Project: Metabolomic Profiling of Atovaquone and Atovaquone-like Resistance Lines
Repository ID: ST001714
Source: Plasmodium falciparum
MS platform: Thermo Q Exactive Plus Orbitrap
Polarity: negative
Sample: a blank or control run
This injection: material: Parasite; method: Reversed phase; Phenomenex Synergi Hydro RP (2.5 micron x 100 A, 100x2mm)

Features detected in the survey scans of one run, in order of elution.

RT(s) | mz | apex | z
993 | 392.264 | 1.4e5 | 1
993 | 391.267 | 6.8e4 | 1
993 | 295.119 | 6.1e4 | 1
996 | 339.145 | 2.6e5 | 1
996 | 445.365 | 1.3e5 | 1
996 | 542.417 | 1.1e5 | 1
996 | 460.365 | 1.1e5 | -
996 | 404.286 | 6.3e4 | -
996 | 284.187 | 3.5e5 | 1
996 | 371.171 | 1.6e5 | 1
996 | 268.192 | 1.4e5 | 1
996 | 368.242 | 1.1e5 | 1
996 | 328.213 | 7.1e4 | -
996 | 336.231 | 5.6e4 | 1
997 | 311.150 | 5.5e4 | 1
998 | 623.498 | 7.1e4 | 1
999 | 503.387 | 2.4e5 | 1
999 | 314.270 | 7.4e4 | -
999 | 502.391 | 6.2e4 | -
999 | 318.228 | 6.2e4 | 1
999 | 541.422 | 6.0e4 | -
999 | 406.285 | 5.6e4 | -
999 | 544.433 | 2.2e5 | 1
999 | 373.307 | 1.2e5 | 1
999 | 362.272 | 7.1e4 | 1
999 | 458.397 | 6.0e4 | -
999 | 640.564 | 6.0e4 | -
999 | 458.244 | 5.1e4 | -
1000 | 299.271 | 2.0e5 | -
1001 | 303.192 | 2.2e5 | 1
1001 | 515.406 | 1.1e5 | 1
1001 | 285.182 | 7.9e4 | 1
1001 | 279.148 | 5.1e4 | -
1003 | 397.307 | 1.1e5 | -
1003 | 305.023 | 9.0e4 | -
1003 | 573.429 | 7.1e4 | 1
1003 | 381.009 | 5.4e4 | -
1003 | 388.271 | 3.5e5 | 1
1003 | 387.287 | 2.2e5 | 1
1003 | 270.208 | 2.0e5 | 1
1003 | 443.349 | 1.1e5 | 1
1003 | 342.228 | 1.0e5 | -
1003 | 332.208 | 8.1e4 | 1
1003 | 251.051 | 6.0e4 | -
1003 | 327.038 | 5.8e4 | -
1003 | 374.255 | 5.8e4 | 1
1005 | 457.329 | 1.5e5 | 1
1005 | 252.197 | 1.4e5 | 1
1006 | 317.208 | 5.0e4 | -
1006 | 493.365 | 6.0e4 | 1
1007 | 352.247 | 2.9e5 | 1
1007 | 331.265 | 9.2e4 | -
1007 | 284.259 | 6.8e4 | 1
1007 | 423.323 | 6.3e4 | 1
1008 | 513.391 | 1.1e5 | 1
1008 | 375.272 | 6.7e4 | 1
1008 | 366.232 | 5.5e4 | -
1009 | 376.269 | 1.4e5 | 1
1009 | 270.135 | 7.3e4 | 1
1009 | 333.265 | 6.8e4 | -
1010 | 390.248 | 1.0e5 | 1
1011 | 330.265 | 7.8e4 | -
1011 | 389.252 | 5.3e4 | -
1012 | 513.427 | 5.2e4 | 1
1013 | 483.417 | 8.7e4 | 1
1013 | 258.171 | 1.6e5 | 1
1013 | 372.276 | 5.0e4 | 1
1014 | 300.218 | 7.2e4 | 1
1014 | 271.239 | 6.9e4 | 1
1014 | 387.323 | 6.1e4 | 1
1014 | 311.150 | 6.0e4 | 1
1015 | 377.294 | 1.1e5 | 1
1015 | 331.260 | 5.5e4 | -
1016 | 265.106 | 5.2e4 | -
1017 | 425.302 | 2.4e5 | 1
1018 | 420.287 | 1.1e5 | 1
1018 | 440.313 | 7.5e4 | 1
1018 | 457.292 | 5.5e4 | 1
1018 | 372.239 | 1.0e5 | 1
1018 | 554.454 | 6.7e4 | 1
1018 | 456.308 | 4.9e4 | 1
1019 | 447.248 | 2.4e5 | 1
1019 | 371.255 | 2.2e5 | 1
1019 | 289.213 | 1.1e5 | -
1019 | 376.136 | 1.1e5 | 1
1019 | 566.418 | 9.9e4 | 1
1019 | 370.119 | 9.3e4 | 1
1019 | 280.117 | 8.1e4 | -
1019 | 270.088 | 5.4e4 | -
1020 | 317.157 | 2.7e5 | 1
1020 | 429.278 | 7.1e4 | 1
1020 | 511.339 | 5.8e4 | 1
1020 | 512.370 | 5.9e4 | 1
1022 | 260.150 | 1.7e5 | 1
1022 | 427.354 | 9.1e4 | 1
1022 | 385.307 | 3.1e5 | 1
1022 | 341.161 | 1.1e5 | 1
1022 | 402.297 | 7.9e4 | 1
1022 | 496.303 | 4.9e4 | 1
1023 | 339.302 | 3.0e5 | 1
